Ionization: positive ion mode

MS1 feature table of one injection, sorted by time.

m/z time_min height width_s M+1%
494.478 14.76 1.8e1 7 -
648.643 14.76 1.5e1 4 -
584.497 14.76 1.3e1 5 -
300.983 14.76 1.0e1 6 -
145.962 14.76 2.7e1 7 -
600.579 14.76 1.3e1 3 -
604.584 14.77 1.6e1 13 -
644.629 14.78 1.0e1 4 -
543.213 14.79 3.6e1 6 -
284.918 14.79 3.4e1 11 -
548.528 14.79 1.6e1 3 -
110.018 14.79 1.3e1 5 -
554.573 14.79 1.1e1 6 -
182.198 14.79 1.1e1 7 -
685.140 14.80 1.6e1 6 -
271.100 14.81 2.7e1 3 -
115.967 14.81 2.1e1 7 -
137.967 14.81 1.1e1 4 -
637.311 14.82 2.1e1 8 43
480.467 14.82 1.8e1 9 -
101.015 14.82 1.0e1 8 -
586.521 14.82 1.0e1 4 -
646.640 14.82 1.5e1 4 -
512.515 14.82 1.4e1 4 -
688.153 14.82 9.1e0 3 -
542.217 14.83 3.0e1 3 -
145.957 14.83 2.3e1 6 -
564.554 14.83 1.8e1 6 -
125.974 14.83 1.2e1 2 -
165.994 14.84 1.7e1 5 -
620.623 14.84 1.7e1 4 -
578.207 14.84 1.3e1 5 -
540.196 14.85 2.0e1 6 -
482.469 14.85 1.8e1 5 -
634.644 14.85 1.7e1 3 -
606.614 14.85 1.3e1 4 -
548.507 14.86 1.6e1 7 -
600.572 14.86 1.1e1 4 -
520.487 14.87 1.7e1 5 -
521.492 14.87 1.0e1 3 -
580.208 14.87 1.9e1 5 -
468.286 14.87 1.4e1 4 -
101.510 14.87 1.4e1 17 -
538.213 14.87 1.2e1 12 -
607.591 14.87 1.2e1 5 -
100.013 14.88 2.1e1 5 -
564.567 14.88 1.9e1 4 -
284.922 14.89 2.7e1 4 -
508.282 14.89 2.6e1 4 -
142.993 14.89 2.0e1 2 -
568.573 14.89 1.6e1 5 -
241.888 14.89 1.6e1 3 -
186.988 14.90 3.9e1 5 -
284.917 14.90 3.6e1 6 -
314.283 14.91 5.2e1 16 -
622.629 14.91 2.3e1 6 -
715.188 14.91 1.5e1 5 -
610.629 14.92 1.9e1 4 -
618.604 14.92 1.7e1 4 -
658.621 14.92 1.1e1 6 -
144.986 14.93 2.5e1 4 -
256.914 14.93 2.1e1 3 -
100.959 14.93 1.5e1 4 -
112.519 14.93 4.2e1 10 -
117.963 14.93 1.4e1 2 -
928.239 14.93 1.0e1 7 -
448.254 14.94 1.7e1 5 -
682.163 14.94 1.6e1 8 -
484.499 14.94 1.3e1 3 -
102.133 14.94 1.3e1 4 -
652.672 14.94 1.1e1 3 -
520.489 14.95 2.2e1 6 -
564.555 14.95 1.9e1 4 -
543.205 14.96 4.1e1 11 -
608.619 14.96 2.5e1 8 -
263.241 14.96 2.4e1 5 -
453.788 14.96 1.8e1 4 -
241.893 14.96 1.8e1 3 -
244.890 14.96 1.8e1 7 -
568.589 14.96 1.5e1 7 -
506.277 14.96 1.3e1 3 -
606.586 14.97 2.2e1 5 -
340.169 14.97 1.7e1 6 -
492.473 14.97 1.6e1 5 -
620.615 14.97 1.6e1 4 -
376.320 14.97 1.5e1 4 -
688.671 14.98 1.0e1 5 -
336.331 14.98 3.9e1 3 -
684.155 14.98 1.4e1 5 -
239.241 14.98 1.3e1 7 -
335.182 14.98 1.1e1 3 -
304.978 14.99 2.3e1 4 -
399.396 14.99 1.7e1 5 -
586.545 14.99 1.1e1 4 -
354.347 15.00 6.1e1 10 -
339.173 15.00 5.6e1 7 -
542.209 15.00 2.6e1 8 -
413.320 15.00 1.0e1 4 -
223.995 15.01 4.8e1 17 -
449.267 15.01 3.6e1 6 -
